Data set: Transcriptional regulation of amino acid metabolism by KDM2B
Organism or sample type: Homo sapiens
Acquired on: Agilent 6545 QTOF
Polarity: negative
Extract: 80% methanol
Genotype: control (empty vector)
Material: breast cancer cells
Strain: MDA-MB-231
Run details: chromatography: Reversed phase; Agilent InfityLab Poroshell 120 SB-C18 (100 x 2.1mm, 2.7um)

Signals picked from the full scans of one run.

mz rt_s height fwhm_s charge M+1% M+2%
383.0520 471 4.1e4 147 - - -
275.1040 472 3.2e5 4 - - -
609.7882 472 9.6e4 5 2 63 -
328.2246 472 6.7e4 4 - - -
248.0245 473 9.5e4 5 - - -
313.1330 474 2.4e5 4 1 16 28
345.1434 474 8.8e4 4 - - -
207.0292 474 5.0e4 36 - - -
962.9110 475 1.4e5 4 2 93 -
491.1828 475 7.5e4 4 1 26 -
488.2277 475 5.5e4 6 1 26 7
844.8940 475 4.0e4 4 2 83 -
206.0325 475 3.8e4 157 - - -
168.8352 475 4.4e4 28 - - -
801.3783 477 5.4e4 5 2 86 -
229.1078 478 9.7e4 21 - - -
562.2355 478 5.1e4 4 1 30 -
182.9876 478 6.4e4 290 - - -
886.7743 478 3.7e4 4 3 151 -
911.4876 479 7.7e4 5 1 47 13
226.9943 479 1.3e5 203 - - -
624.2559 480 4.5e4 3 2 57 -
230.1027 480 9.9e4 8 - - -
186.1127 481 2.5e5 5 - - -
428.1421 481 7.8e4 4 1 18 42
295.0759 481 7.8e4 4 - - -
197.8073 481 4.2e4 27 - - -
333.1195 482 7.1e4 6 1 17 -
513.2827 482 5.6e4 4 1 30 -
542.7360 482 5.8e4 4 2 65 -
380.1654 483 1.7e5 4 1 18 -
366.1489 484 9.9e4 4 1 22 -
846.3744 485 2.3e5 4 2 80 -
170.8321 486 6.3e4 205 - - -
691.7108 487 4.9e4 4 2 65 -
878.4494 487 4.5e4 4 2 77 -
329.1247 487 4.0e4 8 - - -
98.9476 487 3.6e4 12 - - -
179.0341 488 6.3e4 16 1 11 -
597.3321 489 1.5e5 4 2 66 -
